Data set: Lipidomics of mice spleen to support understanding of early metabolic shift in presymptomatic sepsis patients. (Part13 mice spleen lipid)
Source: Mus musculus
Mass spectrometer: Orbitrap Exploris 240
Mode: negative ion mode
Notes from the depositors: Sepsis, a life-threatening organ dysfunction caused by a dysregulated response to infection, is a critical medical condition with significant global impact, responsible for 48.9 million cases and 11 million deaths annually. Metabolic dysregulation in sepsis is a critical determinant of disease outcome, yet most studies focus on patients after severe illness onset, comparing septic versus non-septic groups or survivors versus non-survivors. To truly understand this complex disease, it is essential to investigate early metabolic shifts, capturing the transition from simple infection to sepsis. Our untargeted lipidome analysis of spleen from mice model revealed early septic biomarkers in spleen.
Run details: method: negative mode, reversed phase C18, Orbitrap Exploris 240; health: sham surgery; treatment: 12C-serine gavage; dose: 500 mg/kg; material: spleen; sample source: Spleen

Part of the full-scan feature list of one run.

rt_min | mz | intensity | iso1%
9.46 | 918.554 | 1.5e5 | 65
9.46 | 1008.537 | 1.2e5 | -
9.47 | 924.507 | 1.5e5 | 68
9.47 | 864.531 | 1.2e5 | -
9.47 | 804.476 | 1.1e5 | -
9.48 | 995.501 | 1.5e5 | -
9.48 | 1009.550 | 1.5e5 | 59
9.48 | 1090.125 | 1.0e5 | -
9.49 | 1085.128 | 4.3e5 | -
9.49 | 796.547 | 2.2e5 | -
9.49 | 1070.507 | 2.0e5 | -
9.49 | 888.536 | 1.8e5 | -
9.50 | 990.165 | 4.7e5 | 84
9.50 | 801.612 | 1.2e5 | -
9.50 | 728.523 | 1.1e5 | 47
9.51 | 728.108 | 6.9e5 | -
9.51 | 1009.122 | 2.3e5 | -
9.51 | 960.078 | 1.8e5 | -
9.51 | 890.197 | 1.5e5 | -
9.51 | 994.183 | 1.3e5 | 65
9.53 | 962.078 | 2.6e5 | 62
9.53 | 933.214 | 2.0e5 | 76
9.53 | 891.192 | 1.4e5 | -
9.53 | 1022.095 | 1.2e5 | 61
9.54 | 729.106 | 5.8e5 | 44
9.54 | 1030.117 | 1.2e5 | 86
9.55 | 970.108 | 8.6e5 | 81
9.55 | 1021.199 | 7.7e5 | 83
9.55 | 970.202 | 3.6e5 | 78
9.55 | 977.170 | 2.6e5 | -
9.55 | 1000.091 | 1.6e5 | -
9.55 | 863.162 | 1.4e5 | 87
9.55 | 896.154 | 1.0e5 | -
9.56 | 943.183 | 5.6e5 | 89
9.56 | 1006.124 | 5.0e5 | 85
9.56 | 979.173 | 2.0e5 | -
9.56 | 889.197 | 1.8e5 | -
9.56 | 961.082 | 1.6e5 | -
9.56 | 1010.120 | 1.3e5 | 59
9.57 | 921.150 | 2.8e5 | 84
9.57 | 996.095 | 2.7e5 | 93
9.57 | 875.144 | 2.1e5 | 87
9.57 | 818.530 | 1.2e5 | 52
9.57 | 1037.119 | 1.1e5 | -
9.58 | 978.176 | 2.0e5 | -
9.58 | 1095.220 | 1.2e5 | 85
9.59 | 760.528 | 2.2e5 | 48
9.59 | 801.126 | 1.4e5 | 75
9.60 | 999.092 | 1.9e5 | -
9.60 | 827.628 | 1.7e5 | 59
9.60 | 983.224 | 1.1e5 | -
9.60 | 1048.014 | 1.0e5 | -
9.61 | 352.853 | 1.1e5 | -
9.63 | 595.100 | 1.1e5 | 59
9.65 | 981.225 | 1.2e5 | 84
9.66 | 810.526 | 1.5e5 | 55
9.66 | 872.498 | 1.3e5 | 55
9.67 | 834.527 | 1.4e5 | 73
9.68 | 661.369 | 6.3e5 | 43
9.68 | 671.398 | 4.9e5 | 41
9.68 | 697.346 | 1.6e5 | 38
9.70 | 681.427 | 2.6e5 | 42
9.70 | 652.473 | 2.5e5 | 40
9.70 | 1028.159 | 1.4e5 | 56
9.70 | 595.488 | 1.2e5 | 40
9.72 | 926.513 | 2.1e5 | -
9.72 | 743.139 | 1.5e5 | 76
9.73 | 593.122 | 1.7e5 | -
9.73 | 991.569 | 1.6e5 | 35
9.73 | 846.560 | 1.6e5 | -
9.73 | 491.359 | 1.6e5 | 37
9.74 | 920.496 | 4.5e5 | 52
9.74 | 844.562 | 3.9e5 | -
9.74 | 776.556 | 3.1e5 | -
9.74 | 1013.089 | 2.2e5 | 91
9.74 | 1016.088 | 1.7e5 | 43
9.74 | 906.554 | 1.6e5 | 47
9.74 | 297.047 | 1.2e5 | -
9.74 | 1050.455 | 1.1e5 | 50
9.75 | 1085.128 | 5.1e5 | 100
9.75 | 1052.535 | 3.0e5 | 60
9.75 | 888.504 | 1.1e5 | -
9.75 | 904.516 | 1.1e5 | 63
9.75 | 208.977 | 1.1e5 | -
9.75 | 877.214 | 1.0e5 | 79
9.75 | 927.515 | 1.0e5 | 69
9.77 | 858.526 | 7.1e5 | 51
9.77 | 984.548 | 5.7e5 | 52
9.77 | 990.565 | 2.5e5 | -
9.77 | 988.484 | 2.3e5 | -
9.77 | 912.549 | 1.3e5 | 68
9.77 | 1120.523 | 1.3e5 | 54
9.77 | 848.498 | 1.3e5 | 58
9.77 | 938.553 | 1.3e5 | 81
9.77 | 968.571 | 1.2e5 | 59
9.77 | 1056.471 | 1.1e5 | 50
9.78 | 845.566 | 1.9e5 | -
9.78 | 995.075 | 1.6e5 | -
9.78 | 777.560 | 1.5e5 | -
9.78 | 1114.506 | 1.2e5 | -
9.78 | 814.597 | 1.1e5 | 57
9.78 | 594.122 | 1.1e5 | 55
9.79 | 461.116 | 1.7e5 | -
9.79 | 820.562 | 9.9e4 | -
9.80 | 807.102 | 4.1e5 | -
9.80 | 871.580 | 1.7e5 | -
9.80 | 989.487 | 1.3e5 | 67
9.80 | 1045.517 | 1.2e5 | -
9.80 | 974.522 | 1.1e5 | -
9.81 | 996.076 | 1.6e5 | 81
9.82 | 502.138 | 2.7e5 | -
9.82 | 893.153 | 2.6e5 | 88
9.82 | 992.073 | 2.1e5 | -
9.82 | 994.072 | 1.8e5 | -
9.83 | 898.577 | 2.7e5 | 52
9.83 | 808.101 | 2.0e5 | 31
9.83 | 960.548 | 1.6e5 | -
9.84 | 816.555 | 1.7e5 | 52
9.84 | 998.075 | 1.4e5 | 51
9.85 | 977.151 | 1.5e5 | 84
9.85 | 948.593 | 1.2e5 | 58
9.86 | 1037.119 | 3.1e5 | 83
9.86 | 984.041 | 3.0e5 | 64
9.86 | 1058.042 | 2.4e5 | 68
9.86 | 982.043 | 2.3e5 | 88
9.86 | 1056.043 | 2.1e5 | 98
9.86 | 492.109 | 1.9e5 | -
9.86 | 993.073 | 1.8e5 | -
9.88 | 963.119 | 4.1e5 | 88
9.88 | 1048.012 | 3.6e5 | 70
9.88 | 988.045 | 1.2e5 | 56
9.89 | 1046.014 | 2.6e5 | 85
9.89 | 494.106 | 1.7e5 | -
9.89 | 1140.155 | 1.1e5 | 101
9.90 | 690.508 | 4.6e5 | 40
9.90 | 1072.167 | 2.6e5 | 85
9.91 | 967.110 | 1.2e5 | -
9.92 | 1071.167 | 2.3e5 | -
9.92 | 1139.154 | 1.1e5 | -
9.94 | 736.528 | 2.3e5 | 50
9.94 | 968.103 | 1.2e5 | 69
9.96 | 793.554 | 3.5e5 | 31
9.99 | 207.837 | 4.6e5 | -
9.99 | 209.834 | 1.6e5 | -
10.00 | 205.840 | 4.5e5 | -
10.01 | 221.842 | 5.4e5 | -
10.03 | 255.822 | 2.2e5 | -
10.03 | 726.542 | 1.1e5 | -
10.04 | 219.845 | 8.2e5 | -
10.04 | 257.819 | 2.1e5 | -
10.04 | 303.939 | 1.3e5 | -
10.04 | 297.869 | 1.0e5 | -
10.05 | 748.528 | 6.2e5 | 47
10.05 | 1097.198 | 1.2e5 | 108
10.06 | 1021.184 | 2.4e5 | 65
10.06 | 814.558 | 1.4e5 | 35
10.06 | 984.206 | 1.3e5 | 79
10.09 | 1019.181 | 1.6e5 | 96
10.10 | 766.539 | 2.1e5 | 43
10.10 | 743.139 | 2.0e5 | 60
10.11 | 983.205 | 1.4e5 | -
10.13 | 745.138 | 1.1e5 | -
10.14 | 724.528 | 3.1e5 | 51
10.14 | 772.594 | 1.7e5 | 59
10.15 | 1080.190 | 2.9e5 | 78
10.15 | 555.384 | 2.5e5 | 48
10.15 | 1074.093 | 2.4e5 | -
10.15 | 1028.191 | 2.0e5 | 105
10.15 | 1073.095 | 2.0e5 | -
10.15 | 1010.161 | 1.8e5 | 45
10.15 | 1003.169 | 1.8e5 | 67
10.15 | 961.552 | 1.8e5 | -
10.15 | 595.101 | 1.4e5 | -
10.15 | 1093.059 | 1.3e5 | 69
10.15 | 792.573 | 1.2e5 | -
10.15 | 1031.189 | 1.2e5 | 54
10.15 | 608.526 | 1.1e5 | 44
10.16 | 875.144 | 6.3e5 | 88
10.16 | 898.578 | 6.2e5 | 54
10.16 | 803.105 | 2.8e5 | 79
10.16 | 1079.187 | 2.6e5 | -
10.17 | 1007.165 | 4.2e5 | 85
10.17 | 966.564 | 1.9e5 | 57
10.17 | 1029.191 | 1.6e5 | -
10.17 | 1001.172 | 1.5e5 | 85
10.17 | 1036.117 | 1.5e5 | 104
10.18 | 960.549 | 3.4e5 | -
10.18 | 341.049 | 2.7e5 | 15
10.18 | 820.562 | 2.1e5 | 53
10.18 | 1072.095 | 2.1e5 | -
10.18 | 1100.088 | 2.1e5 | 93
10.18 | 1075.093 | 1.8e5 | 64
10.18 | 1030.189 | 1.7e5 | -
10.18 | 1138.063 | 1.7e5 | 72
10.18 | 1092.058 | 1.4e5 | -
10.18 | 882.553 | 1.2e5 | -
10.18 | 1136.065 | 1.1e5 | 93
10.18 | 1127.167 | 1.1e5 | 100
10.18 | 1039.116 | 1.0e5 | -
10.20 | 263.889 | 1.7e5 | -
